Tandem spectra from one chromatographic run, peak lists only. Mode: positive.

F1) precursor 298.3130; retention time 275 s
Large [>15%]: 298.3153 | Small [<15%]: 95.0528, 256.2791, 238.1152, 186.9133, 83.0955, 192.9163, 84.9689, 249.1702, 150.9774, 246.9025, 84.0888, 196.9915, 257.2686, 256.2437, 270.8116, 116.9783, 275.8984

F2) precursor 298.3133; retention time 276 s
Large [>15%]: 298.3128, 81.0771 | Small [<15%]: 282.3001, 131.0087, 136.9378, 233.0744, 85.1082, 213.9463, 79.0627, 281.0574, 296.2957, 226.0400, 153.0126, 172.9531, 218.0520, 278.9576, 137.1024, 123.1252

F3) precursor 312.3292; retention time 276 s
Large [>15%]: 312.3282 | Small [<15%]: 121.1121, 83.0768, 259.1762, 81.0778, 116.9930, 105.0489, 156.0771, 130.9921, 125.1364, 136.9408, 174.9577, 213.1135, 219.1969, 141.0365, 178.8959, 88.0786, 271.2818

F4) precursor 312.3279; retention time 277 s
Large [>15%]: 312.3318, 79.0613, 83.0942, 95.0929, 88.0827 | Small [<15%]: 88.0470, 84.0933, 144.9966, 239.9637, 270.8118, 256.9987, 91.0587, 119.0687, 169.0575, 80.0687, 149.1351, 233.0919, 81.0760

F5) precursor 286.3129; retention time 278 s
Large [>15%]: 286.3143, 284.3048, 105.0532 | Small [<15%]: 143.0090, 89.0571, 97.0697, 125.0042, 202.9706, 146.1100, 210.8849, 95.0592, 95.0819, 82.0375, 265.2550, 156.1012, 268.2955, 176.9705, 229.9375

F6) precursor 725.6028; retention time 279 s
Large [>15%]: 184.0773, 725.6073, 86.1037, 125.0062 | Small [<15%]: 540.4786, 185.0812, 664.4637, 541.4871, 544.4608, 669.4704, 95.0932, 155.0179, 146.9879, 104.1160, 81.0753, 186.0814, 292.3078, 135.1259

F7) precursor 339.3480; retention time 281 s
Large [>15%]: 83.0926, 79.0616, 97.0710, 95.0926, 321.3209, 81.0769, 97.1080, 86.0676, 121.1062, 109.1056, 86.1040, 128.1134, 83.0553, 100.0844, 303.3071, 198.1888, 123.1217, 85.1081

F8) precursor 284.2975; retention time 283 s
Large [>15%]: 284.2983, 84.0880 | Small [<15%]: 266.2861, 83.0919, 81.0768, 98.1035, 213.1175, 109.1074, 203.1467, 138.1579, 85.0904, 104.9543, 82.0720, 99.9964, 124.1148, 112.0950, 240.8737, 95.0538

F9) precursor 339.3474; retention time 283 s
Large [>15%]: 83.0928, 81.0767, 79.0612, 93.0768, 97.1085, 321.3200, 97.0722, 100.0826, 121.1066, 339.3506, 303.3046, 95.0922, 83.0568, 84.0940, 86.0669, 139.1174, 135.1223, 107.0927

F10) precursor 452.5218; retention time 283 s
Large [>15%]: 452.5201 | Small [<15%]: 359.2500, 341.2390, 86.1048, 85.1071, 256.3026, 242.2895, 360.2134, 324.2315, 409.4694, 95.0919, 102.0949, 211.2128, 337.2151, 405.4693, 128.9891, 214.2587, 405.2189

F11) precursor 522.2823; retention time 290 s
Large [>15%]: 184.0789, 337.2729, 98.9912, 86.1022, 95.0938, 93.0764, 125.0045, 81.0774, 79.0617, 173.0257, 216.9765, 339.2818, 122.0038, 264.2753 | Small [<15%]: 104.1124, 350.2781, 155.0177, 91.0601

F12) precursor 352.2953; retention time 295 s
Large [>15%]: 184.0784, 264.2718, 125.0058, 86.1043, 98.9907 | Small [<15%]: 82.0729, 265.2760, 185.0836, 96.0896, 95.0921, 81.0776, 104.1147, 95.0796, 262.2520, 109.0707, 257.2707, 265.8906, 79.0608

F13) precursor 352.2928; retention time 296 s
Large [>15%]: 184.0779, 125.0047, 264.2726, 86.1039, 98.9910, 82.0722 | Small [<15%]: 79.0616, 265.2730, 96.0873, 81.0752, 94.0725, 143.0123, 105.0522, 256.2711, 91.0607, 185.0850, 80.0581, 107.0906

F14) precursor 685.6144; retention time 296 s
Large [>15%]: 184.0779, 86.1028, 125.0053, 95.0924, 81.0780 | Small [<15%]: 109.1072, 121.1067, 107.0919, 123.1218, 93.0760, 135.1212, 149.1373, 79.0609, 119.0910, 133.1082, 163.1526, 185.0806, 105.0770

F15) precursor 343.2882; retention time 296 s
Large [>15%]: 184.0773, 341.3598, 125.0055, 264.2676, 86.1031, 82.0731, 88.0826, 98.9886 | Small [<15%]: 93.0785, 201.0084, 100.9932, 185.0856, 304.2619, 340.3467, 100.9632, 143.0099, 296.8722, 341.2504

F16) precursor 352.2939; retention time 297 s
Large [>15%]: 184.0771, 264.2706, 86.1046, 125.0049, 82.0727, 98.9919 | Small [<15%]: 265.2707, 81.0763, 87.1090, 81.0657, 166.0654, 185.0814, 79.0616, 91.0632, 256.2708, 80.0557, 83.0936, 143.0167

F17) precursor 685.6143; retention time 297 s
Large [>15%]: 184.0776, 86.1036, 81.0775, 95.0920, 125.0052 | Small [<15%]: 109.1080, 107.0913, 121.1072, 93.0776, 133.1082, 135.1215, 119.0905, 123.1221, 149.1400, 185.0822, 147.1227, 104.1124, 163.1544

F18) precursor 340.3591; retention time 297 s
Large [>15%]: 340.3588, 184.0760, 88.0829, 338.3468, 86.1044 | Small [<15%]: 95.0923, 83.0935, 86.0658, 93.0776, 135.1222, 125.0072, 264.2766, 109.0949, 108.1022, 97.0894, 200.1980, 82.0700, 117.8927

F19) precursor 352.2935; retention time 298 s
Large [>15%]: 184.0778, 125.0056, 264.2710, 86.1037, 98.9907 | Small [<15%]: 82.0727, 184.0475, 81.0644, 95.0804, 265.2754, 87.1074, 79.0604, 185.0813, 126.0093, 104.1140, 93.0774, 96.0866, 143.0172

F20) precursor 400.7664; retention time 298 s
Large [>15%]: 184.0776, 125.0044, 98.9922, 86.1038, 81.0787 | Small [<15%]: 258.0035, 174.0108, 199.9421, 183.0191, 157.0223, 170.0116, 136.9371, 234.9516, 216.9794, 378.2437, 118.9883, 131.0027, 165.0003

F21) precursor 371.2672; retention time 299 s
Large [>15%]: 216.9817, 180.9655, 136.9356, 172.9584, 198.9733, 162.9496, 118.9281, 86.1034, 371.2700, 154.9483, 362.2485, 190.9678, 184.0818, 102.9310, 240.0372, 181.9671, 262.1565, 363.1240

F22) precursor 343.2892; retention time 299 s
Large [>15%]: 264.2703, 184.0761, 341.3628, 125.0036, 86.1025, 98.9936, 105.0508 | Small [<15%]: 95.0795, 185.0773, 104.1125, 265.2711, 250.2551, 266.2796, 184.0435, 83.0914, 267.0378, 88.0822, 97.0841

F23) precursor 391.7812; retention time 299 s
Large [>15%]: 216.9819, 198.9708, 154.9457, 172.9602, 264.2726, 190.9679, 86.1033, 104.1131, 162.9518, 136.9381, 371.2677, 180.9598, 362.2615, 118.9272, 79.0611, 184.0807, 258.0421, 240.0350

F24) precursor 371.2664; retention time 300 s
Large [>15%]: 216.9830, 198.9693, 172.9559, 190.9674, 362.2679, 104.1135, 162.9507, 180.9600, 184.0763, 136.9345, 86.1024, 258.0406, 118.9257, 248.1620, 79.0623, 125.0068, 262.1541, 154.9462

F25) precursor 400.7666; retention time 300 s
Large [>15%]: 184.0771, 86.1041, 125.0053 | Small [<15%]: 389.2684, 170.0173, 104.1141, 206.0515, 157.0196, 143.0182, 156.0062, 167.0076, 258.0009, 91.0644, 186.0825, 199.9402, 118.9263, 198.0064, 140.9915

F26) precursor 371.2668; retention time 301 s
Large [>15%]: 216.9811, 198.9707, 154.9463, 180.9613, 264.2703, 172.9548, 118.9263, 371.2639, 162.9501, 86.1039, 79.0622, 136.9389, 258.0438, 362.2639, 96.0892, 240.0353, 155.0102, 355.2411

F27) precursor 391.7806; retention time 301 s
Large [>15%]: 216.9832, 198.9724, 190.9657, 180.9630, 154.9479, 86.1031, 172.9557, 362.2596, 104.1160, 184.0764, 136.9362, 264.2693, 371.2666, 82.0726, 162.9517, 93.0775, 362.7628, 380.2676

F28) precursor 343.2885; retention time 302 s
Large [>15%]: 184.0781, 264.2729, 125.0044, 86.1037 | Small [<15%]: 98.9907, 198.9870, 126.0115, 341.3690, 143.0238, 244.9353, 265.2292, 81.0625, 91.0550, 81.0778, 172.9559, 88.0812, 96.0601, 117.0012

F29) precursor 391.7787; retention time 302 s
Large [>15%]: 198.9703, 216.9797, 180.9625, 190.9659, 264.2701, 371.2651, 172.9579, 184.0767, 362.2596, 154.9474, 86.1032, 104.1120, 136.9369, 371.7675, 162.9523 | Small [<15%]: 362.7667, 265.2715, 240.0376

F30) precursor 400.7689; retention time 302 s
Large [>15%]: 184.0772, 86.1043, 125.0071, 104.1121 | Small [<15%]: 140.9891, 194.0220, 264.2718, 167.0098, 172.0306, 102.0978, 208.0299, 205.0427, 172.0103, 217.9532, 81.0780, 169.0208, 186.0069, 118.9694

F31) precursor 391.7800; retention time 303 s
Large [>15%]: 216.9825, 180.9623, 371.2657, 198.9705, 136.9348, 154.9465, 172.9563, 190.9681, 362.2622, 264.2705, 162.9522, 184.0747, 104.1133, 79.0616, 362.7664, 258.0383, 86.1022, 118.9245

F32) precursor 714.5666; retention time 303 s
Large [>15%]: 184.0775, 86.1032, 125.0050 | Small [<15%]: 185.0800, 104.1140, 146.9867, 542.4933, 666.4806, 264.2716, 87.1059, 143.0162, 703.5781, 82.0728

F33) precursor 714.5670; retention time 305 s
Large [>15%]: 184.0780, 86.1033, 125.0062 | Small [<15%]: 185.0805, 104.1132, 542.4904, 264.2710, 146.9865, 666.4824, 543.4921, 95.0931, 667.4827, 87.1061

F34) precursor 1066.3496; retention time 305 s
Large [>15%]: 184.0777 | Small [<15%]: 86.1033, 542.4921, 725.5605, 146.9883, 666.4860, 185.0819, 726.5611, 543.4982, 125.0061, 703.5761, 667.4881, 186.0818, 198.0944, 704.5736, 104.1127, 164.9963, 264.2726

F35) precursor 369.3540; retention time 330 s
Large [>15%]: 105.0767, 81.0775, 369.3530, 119.0917, 147.1218, 95.0920, 133.1064, 161.1369, 109.1085, 91.0606, 93.0766, 107.0917, 79.0621, 121.1061, 131.0893, 175.1554, 83.0934, 123.1218

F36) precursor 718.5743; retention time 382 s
Large [>15%]: 184.0776, 86.1036, 125.0053 | Small [<15%]: 185.0800, 577.5222, 81.0777, 83.0928, 718.5741, 104.1135, 95.0935, 87.1073, 105.0765, 93.0770, 578.5217

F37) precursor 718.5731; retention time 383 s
Large [>15%]: 184.0777, 86.1034, 125.0055 | Small [<15%]: 185.0808, 104.1132, 577.5181, 718.5729, 81.0777, 95.0923, 87.1060, 98.9912, 79.0619, 109.1088, 93.0764, 126.0099, 91.0612, 85.1085

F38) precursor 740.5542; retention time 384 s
Large [>15%]: 184.0778, 86.1036, 125.0055 | Small [<15%]: 185.0814, 95.0932, 603.5386, 81.0775, 604.5381, 186.0820, 104.1127, 93.0768, 98.9911, 83.0932, 79.0615

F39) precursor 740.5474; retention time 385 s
Large [>15%]: 184.0776, 86.1036, 125.0054 | Small [<15%]: 185.0800, 603.5360, 81.0775, 104.1141, 95.0927, 87.1072, 98.9913, 186.0818, 93.0766, 143.0153

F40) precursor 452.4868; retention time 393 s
Large [>15%]: 452.4835, 88.0830, 228.2359 | Small [<15%]: 116.1113, 200.2006, 302.7885, 128.1111, 256.2679, 87.1088, 340.3706, 149.0612, 368.3865, 228.1997, 187.0451, 229.2282, 382.6756, 312.3252, 154.9855

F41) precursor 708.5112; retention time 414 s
Large [>15%]: 184.0774, 495.2665, 327.0802, 439.2055, 383.1414, 551.3299, 607.3917, 86.1031, 663.4580, 251.0490, 496.2672 | Small [<15%]: 125.0059, 264.2711, 147.1223, 664.4567, 384.1483, 440.2072, 552.3326

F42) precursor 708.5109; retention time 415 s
Large [>15%]: 495.2673, 439.2050, 184.0777, 383.1431, 327.0809, 607.3911, 551.3317, 663.4529, 608.3972, 496.2717, 440.2082, 86.1040, 251.0494, 552.3320, 664.4575, 328.0803 | Small [<15%]: 384.1442, 264.2710

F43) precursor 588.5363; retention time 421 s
Large [>15%]: 588.5329 | Small [<15%]: 310.3093, 81.0794, 586.5256, 282.2635, 282.2909, 141.0125, 264.2806, 95.0574, 95.0998, 219.2153, 264.2525, 95.0795, 283.2926, 239.1037, 395.2874, 292.3079, 308.2913

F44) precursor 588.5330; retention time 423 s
Large [>15%]: 588.5327, 310.3150 | Small [<15%]: 308.2886, 264.2669, 282.2778, 332.2911, 207.0223, 311.3161, 82.0721, 295.7439, 586.5367, 106.1205, 105.0752, 209.1960, 520.2473, 109.1060, 310.1570, 329.1934

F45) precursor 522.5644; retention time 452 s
Large [>15%]: 522.5621, 88.0828, 520.5522 | Small [<15%]: 270.2790, 102.0989, 86.0997, 284.3018, 154.1434, 83.0573, 96.0890, 312.3271, 505.9338, 95.0909, 270.3205, 116.1103, 281.2710, 296.1688, 357.9131

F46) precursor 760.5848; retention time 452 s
Large [>15%]: 184.0776, 86.1033, 125.0057 | Small [<15%]: 185.0800, 87.1064, 146.9872, 760.5809, 104.1135, 83.0915, 120.9720, 757.5615, 109.1071

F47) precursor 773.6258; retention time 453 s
Large [>15%]: 184.0775, 86.1035, 125.0055 | Small [<15%]: 185.0814, 104.1130, 770.6033, 120.9715, 81.0775, 773.6320, 95.0916, 83.0919, 731.5006, 133.1065, 771.6172, 109.1089, 98.9912, 710.5177, 629.5522

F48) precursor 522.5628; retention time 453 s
Large [>15%]: 522.5604, 270.2831, 520.5448 | Small [<15%]: 284.2975, 268.2744, 519.4831, 282.2796, 520.5096, 88.0807, 95.0912, 518.7089, 223.0429, 102.0998, 184.0781, 89.0857, 306.1438, 83.0960, 97.0711

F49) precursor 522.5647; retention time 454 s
Large [>15%]: 522.5638, 270.2850, 520.5507 | Small [<15%]: 284.2971, 102.0991, 271.2859, 465.2400, 184.0762, 88.0825, 382.4037, 299.3255, 141.0008, 114.0961, 130.1281, 285.2943, 167.9838, 84.0952, 86.0542

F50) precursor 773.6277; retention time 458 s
Large [>15%]: 184.0781, 86.1036 | Small [<15%]: 125.0053, 185.0810, 120.9726, 79.0618, 146.9884, 83.0941, 104.1143, 91.0622, 164.0150, 731.4993, 81.0776, 770.6052, 732.5063, 769.5923, 85.1065, 711.5164

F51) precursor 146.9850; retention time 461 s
Large [>15%]: 123.9712, 133.9647 | Small [<15%]: 121.9748, 124.9660, 91.0608, 124.0813, 144.9868, 122.9801

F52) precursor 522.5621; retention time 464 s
Large [>15%]: 522.5629, 270.2828 | Small [<15%]: 520.5487, 85.1097, 88.0826, 284.2945, 271.2900, 86.1066, 102.1002, 270.3158, 95.0908, 278.2549, 285.3028, 184.0741, 386.8099, 83.0761, 309.3452, 124.9520

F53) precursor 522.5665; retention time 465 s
Large [>15%]: 522.5634, 270.2868 | Small [<15%]: 88.0830, 520.5522, 284.2989, 130.1255, 285.3031, 81.0768, 85.1063, 298.3211, 285.9853, 115.1376, 271.2901, 251.7766, 135.1248, 139.1364, 224.2399, 319.8996

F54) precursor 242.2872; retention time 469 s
Large [>15%]: 242.2876, 129.0514 | Small [<15%]: 200.0978, 95.0134, 139.0938, 123.1205, 122.0969, 113.0211, 132.0297, 114.0181, 147.0465, 131.0340

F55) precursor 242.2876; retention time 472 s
Large [>15%]: 242.2889, 129.0547 | Small [<15%]: 145.0565, 95.0219, 97.0853, 158.1003, 152.0677, 113.0250, 147.0883, 134.0797, 85.1108, 145.0405, 199.2303, 131.0343, 118.1198

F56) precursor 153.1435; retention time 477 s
Large [>15%]: 153.1422 | Small [<15%]: 96.0881, 124.1003, 136.1020

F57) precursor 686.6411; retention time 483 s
Large [>15%]: 686.6378 | Small [<15%]: 184.0778, 264.2765, 133.0904, 93.0699, 239.1028, 151.1060, 299.1617, 149.0548, 250.2397, 325.2871, 542.8924, 531.5399, 121.1052, 668.6309, 79.0630, 440.3810, 562.3669

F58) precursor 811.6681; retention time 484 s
Large [>15%]: 184.0778, 86.1034 | Small [<15%]: 125.0050, 146.9866, 185.0809, 81.0775, 87.1076, 95.0919, 808.5781, 749.5160, 104.1151, 264.2686, 93.0772, 627.5270, 85.1070, 625.5175

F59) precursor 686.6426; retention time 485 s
Large [>15%]: 686.6413 | Small [<15%]: 650.6168, 317.2276, 184.0398, 109.1066, 95.0953, 371.2812, 91.0322, 188.1320, 684.6176, 268.3075, 399.2422, 82.0457, 161.0901, 233.9448, 285.0151, 228.2735, 651.6066

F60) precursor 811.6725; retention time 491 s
Large [>15%]: 184.0776, 86.1036 | Small [<15%]: 125.0049, 146.9866, 185.0827, 81.0774, 95.0908, 104.1140, 85.1086, 83.0938, 264.2726, 808.5858, 79.0608, 143.0170, 625.5146, 751.5215, 627.5369, 626.5388

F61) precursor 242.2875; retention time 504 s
Large [>15%]: 242.2862, 129.0558, 113.0253 | Small [<15%]: 223.1652, 86.1100, 213.1218, 120.0520, 121.1094, 95.0206, 184.0781, 202.1174, 96.0138

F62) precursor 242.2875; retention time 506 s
Large [>15%]: 242.2875, 129.0502 | Small [<15%]: 85.1085, 115.0390, 79.0060, 164.9927, 197.0900, 145.0503, 151.0979, 145.0309, 177.1116

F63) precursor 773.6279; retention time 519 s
Large [>15%]: 184.0779, 86.1038, 125.0054 | Small [<15%]: 185.0811, 120.9714, 87.1080, 146.9870, 104.1143, 83.0916, 81.0768, 770.5930, 710.5212, 773.6310, 79.0618, 98.9903, 164.0123

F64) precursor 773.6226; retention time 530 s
Large [>15%]: 184.0778, 86.1035, 125.0056 | Small [<15%]: 185.0805, 87.1068, 104.1136, 83.0933, 773.6252, 146.9875, 770.5982, 120.9710, 143.0161, 98.9903

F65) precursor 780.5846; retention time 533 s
Large [>15%]: 184.0770, 86.1038, 125.0047, 146.9868 | Small [<15%]: 95.0930, 81.0775, 85.1081, 83.0930, 599.5001, 185.0795, 79.0624, 107.0912, 389.3069, 93.0766, 87.1044, 725.5017, 104.1141, 109.1073

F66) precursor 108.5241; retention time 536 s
Large [>15%]: 106.0202, 97.0153, 98.0116 | Small [<15%]: 105.9843, 79.0840, 104.9474, 107.0186, 88.0090, 92.9548, 98.0307, 99.9532, 76.9408, 74.9476, 97.9435

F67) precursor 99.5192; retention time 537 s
Large [>15%]: 97.0175, 88.0127, 98.0151 | Small [<15%]: 89.0050, 92.9573, 74.9447

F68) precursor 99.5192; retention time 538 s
Large [>15%]: 97.0162, 88.0125 | Small [<15%]: 98.0126, 92.9555, 74.9464, 79.0261, 89.0078, 97.0953, 97.0569, 77.0112, 84.9499

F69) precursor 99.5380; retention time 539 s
Large [>15%]: 97.0181, 88.0112, 88.0310, 89.0110, 98.0130, 76.9393, 92.9559 | Small [<15%]: 90.0085, 97.1064

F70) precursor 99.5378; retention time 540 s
Large [>15%]: 97.0160, 88.0131, 87.0109, 98.0124, 96.0171, 97.0361 | Small [<15%]: 89.0082, 93.9654, 79.0066, 94.9513, 92.9554, 90.9457

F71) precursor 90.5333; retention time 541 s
Large [>15%]: 87.0117, 88.0296, 86.0260, 80.0268, 88.0109, 79.0078, 84.9503

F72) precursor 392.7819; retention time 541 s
Large [>15%]: 331.2198, 136.9365, 86.1038, 125.0052, 190.9680, 216.9822, 84.9664, 198.9722, 172.9556, 180.9624, 337.2072, 392.7809, 313.2081, 154.9465, 118.9272, 338.2104, 339.2229, 104.1137

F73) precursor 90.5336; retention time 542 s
Large [>15%]: 87.0119, 88.0308, 88.0128, 77.0271, 89.0115, 79.0257 | Small [<15%]: 84.9585, 74.9450, 76.0027, 77.9675

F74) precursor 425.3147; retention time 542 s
Large [>15%]: 216.9836, 172.9572, 190.9654, 198.9718, 136.9361, 86.1033, 180.9620, 264.2729, 154.9452, 184.0773, 84.9664, 162.9517, 79.0613, 118.9242, 250.9431, 125.0064, 343.2003, 331.2132

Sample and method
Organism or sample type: Mus musculus
Instrument: impact
This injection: extract: organic (dichloromethane:methanol 3:1); material: ear tissue, lesion site or matched center; time: 8 weeks post-infection; treatment: Leishmania major infection
Data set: Leishmania major ear infection Apr 2017
Keywords: cutaneous leishmaniasis, ear
MassIVE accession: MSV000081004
